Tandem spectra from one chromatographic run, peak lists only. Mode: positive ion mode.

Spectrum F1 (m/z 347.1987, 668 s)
strong (>30%): 347.1949
medium (5-30%): 324.2232 342.1893 149.0480 186.1347 309.2248 335.2872 306.1980 206.0487 286.3094 284.7692 345.6512 234.1512 289.2567

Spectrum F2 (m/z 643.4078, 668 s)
strong (>30%): 341.1786
medium (5-30%): 342.1852 359.1907 327.2310 360.1880 337.9066 302.8816 184.0364 227.0824 177.1103 135.1224 199.0025 325.2049 407.1650

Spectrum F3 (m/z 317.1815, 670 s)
strong (>30%): 317.1782
medium (5-30%): 279.2307 315.2299 301.2279 292.2292 158.0232 105.0015 159.0556 141.0220 285.1353 129.0614 267.9119 157.0166 203.1763

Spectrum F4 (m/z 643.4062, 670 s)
strong (>30%): 329.2449 323.2169 341.1709 321.1664 198.1134 301.2188 360.1863 385.7646 281.0001 585.1434 335.1901 506.3089 133.9890 487.2803

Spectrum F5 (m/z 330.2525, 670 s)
strong (>30%): 317.1861 301.2027 137.0702 159.1234 328.2291 175.1478 129.0698 211.1418 308.2301 143.0857 159.0882 259.1057 169.0751 285.9558

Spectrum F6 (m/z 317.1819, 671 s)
strong (>30%): 315.2271 168.0957 109.0990 165.1234 99.9810 195.1358 95.0796 297.2036 187.1569 274.8292 294.9640 123.0114 151.0078 137.0259

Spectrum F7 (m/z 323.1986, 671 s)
strong (>30%): 323.1959
medium (5-30%): 321.2416 137.1308 251.0800 224.1111 319.1900 144.0825 307.2574 299.1487 276.1240 321.1741 155.1097 305.2514 222.0986

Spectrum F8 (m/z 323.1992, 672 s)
strong (>30%): 323.1949
medium (5-30%): 285.2832 282.1389 280.2134 321.2401 167.9152 280.8901 307.2655 143.0714 286.0771 237.9181 277.0807 318.1847 178.1686

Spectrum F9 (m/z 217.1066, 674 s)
strong (>30%): 217.1045
medium (5-30%): 164.1075 186.1185 93.0702 132.0905 97.1027 211.2041 167.0267 179.1076 109.1032 177.1527 192.1643 135.9252 188.1303

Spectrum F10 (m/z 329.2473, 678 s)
strong (>30%): 329.2447 327.2257
medium (5-30%): 168.1037 127.8862 257.0629 168.9821 320.2472 164.0309 135.1201 305.1822 217.0972 183.1251 280.0970 189.1581

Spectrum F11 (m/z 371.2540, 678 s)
strong (>30%): 324.3333 215.1895 358.0183 149.1356 339.0015 355.9500 163.1503 338.0055 329.2434 340.0172 347.9343 285.1792 118.0844 298.9838

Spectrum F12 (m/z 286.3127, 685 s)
strong (>30%): 286.3101
medium (5-30%): 284.2074 224.7463 243.2211 156.9568 119.0836 187.1462 171.1153 224.9283 177.1626 245.1804 161.0980 212.1147 257.2320

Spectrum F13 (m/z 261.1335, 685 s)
strong (>30%): 261.1314
medium (5-30%): 219.1075 222.1136 239.1104 133.1035 137.0493 123.0380 259.2856 237.1146 215.1486 220.0950
weak (<5%): 175.1716

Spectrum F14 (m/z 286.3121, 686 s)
strong (>30%): 286.3091
medium (5-30%): 271.2386 224.1173 243.1343 176.8985 215.1866 244.9313 212.1583 251.2380 243.9449 161.0980 187.1571 171.0789 211.1594

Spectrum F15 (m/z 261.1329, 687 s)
strong (>30%): 261.1321
medium (5-30%): 159.9455 191.1553 239.0862 259.2235 161.9984 105.0363 190.1503 203.1425 209.1227 129.0728 256.8812 222.1820 130.9039

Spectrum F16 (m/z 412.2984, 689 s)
strong (>30%): 376.3182
medium (5-30%): 377.3229 412.2930 372.7701 407.2054 282.9453 274.2525 187.0891 282.1224 262.8977 246.9256 103.0550 151.1474 205.8375

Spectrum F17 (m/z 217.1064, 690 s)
strong (>30%): 217.1038
medium (5-30%): 130.0672 147.0962 211.0089 210.0993 173.0315 215.1544 195.0664 182.9608 153.1283 212.0625

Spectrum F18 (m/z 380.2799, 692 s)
strong (>30%): 311.1867 293.1780 222.1459 193.1411
medium (5-30%): 312.1910 178.1214 164.1049 339.1832 329.2013 294.1864 331.8430 260.1576 375.0327 176.9700

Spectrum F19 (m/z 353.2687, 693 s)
strong (>30%): 353.2668
medium (5-30%): 184.0719 274.1732 335.2884 314.3447 312.1890 152.9953 350.7499 332.3206 123.1174 199.1766 152.1546 158.9377 241.0564

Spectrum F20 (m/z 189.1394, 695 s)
strong (>30%): 189.1385
medium (5-30%): 134.0968 173.0785 145.9427 135.0992 148.9727 110.9758 150.1326 187.1243 128.9845 172.9764 157.0565 117.9546 107.0817

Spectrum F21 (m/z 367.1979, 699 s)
strong (>30%): 367.1935
medium (5-30%): 365.1321 147.1171 161.1334 201.1648 329.2467 189.1636 215.1822 310.2210 150.1344 135.1152
weak (<5%): 149.1299 243.2098 229.1948

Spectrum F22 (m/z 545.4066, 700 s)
strong (>30%): 503.2644 475.1834 391.7568 373.2246 465.0132 531.5089 270.3052 107.0838 184.0689 145.1021 480.9969 512.1881 135.0004 543.3380

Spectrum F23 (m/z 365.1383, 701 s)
strong (>30%): 365.1347
medium (5-30%): 327.2271 307.1966 283.1796 201.9895 317.1987 110.9528 305.7664 303.8936 325.2123 308.2003 313.2871 363.2469 344.2467

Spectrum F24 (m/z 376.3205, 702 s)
strong (>30%): 376.3177
medium (5-30%): 311.1807 189.0486 246.9317 263.0934 330.9880 252.8906 282.0421 302.2202 175.0268 213.0694 215.1165 343.1915 351.3690

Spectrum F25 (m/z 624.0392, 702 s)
strong (>30%): 622.0286
medium (5-30%): 540.0054 477.9877
weak (<5%): 558.0129 455.9869 475.9936 393.9709 413.9770 415.9691 331.9550 269.9349 351.9524 373.9583 333.9474

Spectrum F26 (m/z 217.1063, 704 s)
strong (>30%): 217.1053
medium (5-30%): 185.1235 175.0032 199.0618 212.2047 207.0700 136.1075 184.0852
weak (<5%): 160.0412 187.8827

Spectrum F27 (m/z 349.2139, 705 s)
strong (>30%): 349.2105 309.2182
medium (5-30%): 310.2242 327.2310 328.2368 288.2414 347.2517 307.2160 247.9337 277.0777 305.2553 306.2539
weak (<5%): 287.1285 189.1609

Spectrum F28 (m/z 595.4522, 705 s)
strong (>30%): 309.2202
medium (5-30%): 327.2281 343.1933 310.2201 226.1808 328.2320 307.1999 228.1876 269.2234 350.9851 121.1053 123.1131 579.5118 552.1271

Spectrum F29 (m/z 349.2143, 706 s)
strong (>30%): 349.2114
medium (5-30%): 309.2180 310.2215 347.2855 327.2249
weak (<5%): 347.1874 337.1062 185.1343 328.2349 339.1885 311.2347 288.2410 219.1931 92.0555

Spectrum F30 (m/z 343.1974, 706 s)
strong (>30%): 343.1934
medium (5-30%): 341.2046 223.1710 211.0651 269.2324 207.1330 183.0326 110.9738 300.3482 150.0679 163.1123 149.1332 184.0744 171.1067

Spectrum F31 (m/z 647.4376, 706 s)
strong (>30%): 343.1942 361.2044
medium (5-30%): 344.1966 362.2123 644.0083
weak (<5%): 349.2110 645.0118 328.2227 327.2206 345.1978 498.2767 363.2096 263.0992 498.3300

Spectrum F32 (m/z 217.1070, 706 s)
strong (>30%): 217.1043
medium (5-30%): 193.1119 178.0918 136.0773 148.1094 105.0690 147.1180 207.0614 137.0494 215.2159 165.0599 187.1245 110.9759 135.9612

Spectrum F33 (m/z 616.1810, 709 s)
strong (>30%): 616.1719 557.1660
medium (5-30%): 162.9242 257.1045 376.3257 582.7971 529.1166 555.4287 466.7315 246.9318 251.0803 599.7924 480.8879 428.1832

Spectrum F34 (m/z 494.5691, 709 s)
strong (>30%): 494.5632
medium (5-30%): 492.3283 120.0803 335.2306 280.1670 290.2257 184.0689 246.9975 314.3167 401.1281 422.2516 492.4210 358.7943 199.1626

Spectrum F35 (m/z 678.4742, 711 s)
strong (>30%): 184.0736 325.2072 678.4713 376.3161
medium (5-30%): 675.4830 377.3247 676.4870 675.5198 133.0989 339.2359 399.2806 155.9810 375.1881 377.7316

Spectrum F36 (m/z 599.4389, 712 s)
strong (>30%): 337.2044 319.1932
medium (5-30%): 338.2081 320.1983 355.2139 599.4334
weak (<5%): 321.1967 339.2119 321.2278 356.2135 322.2321 327.8561 303.2174 328.1481

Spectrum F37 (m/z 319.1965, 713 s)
strong (>30%): 147.1212 263.2353 121.1073 296.8847 241.1150 303.2157 203.0571 278.8923 128.9822 109.1031 137.0982 111.1163 303.1341 110.9765

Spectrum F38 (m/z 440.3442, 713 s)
strong (>30%): 337.2045
medium (5-30%): 319.1939 338.2082 438.4949 320.2021 405.3157 335.1719 257.0787 406.2297 134.1087 251.1778 415.1265 225.1730 361.1728

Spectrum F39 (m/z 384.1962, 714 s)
strong (>30%): 384.1906 343.2222
medium (5-30%): 343.1901 321.2308 361.0215 228.0851 361.2391 239.0982 368.3871 343.2906 272.0705 219.1015 212.1610 353.6743

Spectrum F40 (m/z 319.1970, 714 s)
strong (>30%): 203.1054 181.1589 175.1136 110.9824 317.2077 143.0357 147.1152 299.2348 221.2276 279.1151 133.1011 263.2384 161.8943 139.1116

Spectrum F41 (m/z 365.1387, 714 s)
strong (>30%): 365.1361 319.1933 337.2026
medium (5-30%): 338.2086 147.1221 349.1043 163.9774 236.1195 312.1327 235.1358 205.2011 209.1857 261.1278 330.2532

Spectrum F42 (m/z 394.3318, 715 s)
strong (>30%): 394.3263
medium (5-30%): 325.2229 337.1989 353.2478 346.9176 184.0769 228.8853 309.1617 372.7698 150.0288 269.0435 358.2137 156.9767 149.0213

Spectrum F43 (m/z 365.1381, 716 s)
strong (>30%): 365.1341 337.2057
medium (5-30%): 323.2348 320.1939 123.1130 319.1884 327.2263 302.8570 326.0676 213.9184 338.2095 225.1253 294.0795 110.9768

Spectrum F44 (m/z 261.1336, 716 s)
strong (>30%): 261.1336
medium (5-30%): 119.0878 243.9259 150.0824 119.0335 121.1030 203.1411 112.9912 259.0897 259.2403 179.1422 107.9670 259.1762 222.1847

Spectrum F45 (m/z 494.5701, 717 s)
strong (>30%): 494.5655
medium (5-30%): 160.1266 257.1425 217.1058 427.3308 253.0137 133.1034 447.2893 242.2815 133.0827 437.3155 422.2242 455.1437 187.0399

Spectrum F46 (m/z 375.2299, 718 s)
strong (>30%): 375.2246
medium (5-30%): 331.2739
weak (<5%): 361.2068 370.2075 301.1347 337.2130 332.2635 163.9800 373.2934 213.0838 289.2603 203.0884 261.1118 305.8463

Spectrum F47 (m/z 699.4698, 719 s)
strong (>30%): 369.2084
medium (5-30%): 370.2133 184.0725 387.2187 388.2180 371.2135 375.2275
weak (<5%): 271.2121 167.0035 353.2409 185.0738 143.0904 303.2173 277.0807

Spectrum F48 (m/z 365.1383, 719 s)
strong (>30%): 365.1347
medium (5-30%): 337.2051 309.2221 327.2284 334.2377 347.3477 301.1870 335.3286 343.7372 195.0691 273.1032 301.1554 306.1422 241.1058

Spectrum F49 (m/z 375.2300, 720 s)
strong (>30%): 375.2256
medium (5-30%): 314.2001
weak (<5%): 297.1112 309.2003 334.1687 352.8441 191.1009 255.0788 310.8999 271.1237 325.2023 333.1494 345.9436 293.8954

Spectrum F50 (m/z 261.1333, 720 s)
strong (>30%): 261.1325
medium (5-30%): 222.1799 124.0688 175.1426 189.1635 221.0945 180.0944 245.2272 203.0828 189.0431 246.0974 208.1366 165.1621 151.1449

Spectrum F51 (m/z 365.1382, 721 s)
strong (>30%): 365.1369 337.2041
medium (5-30%): 327.2302 175.0268 285.1119 149.1313 309.2143 293.1419 109.0970 178.0836 135.1224 323.8650 99.9831 137.1309

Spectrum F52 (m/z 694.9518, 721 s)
strong (>30%): 694.9467 184.0725
medium (5-30%): 691.5504 124.9972 692.4535 354.1501 572.0276 186.0776 213.0840 226.9626 369.2034 691.1974 135.1203 218.9868

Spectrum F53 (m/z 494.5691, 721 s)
strong (>30%): 494.5629
medium (5-30%): 438.3444 432.8161 476.7378 474.1038 270.3169 215.1545 247.1695 255.9474 262.9256 325.1737 347.2961 486.0997 411.2272

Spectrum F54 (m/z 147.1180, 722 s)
strong (>30%): 135.1041 134.0976
medium (5-30%): 120.0802 133.9590 124.0157 103.9552 116.9302 125.0217 106.0074 105.9602 117.9569 132.0679 134.8496 136.1028

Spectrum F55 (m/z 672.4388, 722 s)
strong (>30%): 672.4323
medium (5-30%): 669.4291 669.6490 357.1638 325.2238
weak (<5%): 669.4739 629.0080 594.1565 323.1849 353.2442 402.3285 399.2130 362.9073 616.1981

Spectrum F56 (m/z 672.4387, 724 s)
strong (>30%): 672.4288
medium (5-30%): 161.1281 311.8552 184.0713 243.0815 383.1583 226.9686 602.1633 414.2879 422.8708 203.1112 284.2774 535.5179 603.0182

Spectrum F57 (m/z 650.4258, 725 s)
strong (>30%): 650.4180
weak (<5%): 647.3419 648.4559 459.2763 648.4198 325.2133 474.2947 629.4377 309.1236 515.8521 354.2139 306.9545 244.9719 259.9492

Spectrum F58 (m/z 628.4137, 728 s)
strong (>30%): 628.4081
medium (5-30%): 200.9501
weak (<5%): 135.0045 625.3834 107.9691 254.8914 284.1719 378.9084 613.0982 293.8955 625.2306 626.3507 299.1146 359.1676

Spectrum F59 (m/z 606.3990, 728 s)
strong (>30%): 606.3945
medium (5-30%): 221.1408 604.4091 250.1824 243.1537 541.2109 438.2403 437.2244 223.1227
weak (<5%): 150.1264 323.2638 355.1920 573.3708 558.0067

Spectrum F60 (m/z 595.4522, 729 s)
strong (>30%): 309.2198 327.2258
medium (5-30%): 210.1126 188.1000 593.5359 483.3087 320.7675 194.1115 310.3178 269.2984 328.2329 533.7780 166.0917 256.1990

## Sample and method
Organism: Veillonella oral taxon 158
MS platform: maXis
Preparation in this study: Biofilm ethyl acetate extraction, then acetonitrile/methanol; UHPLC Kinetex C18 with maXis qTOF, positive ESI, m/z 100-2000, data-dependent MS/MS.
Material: biofilm extract
Title: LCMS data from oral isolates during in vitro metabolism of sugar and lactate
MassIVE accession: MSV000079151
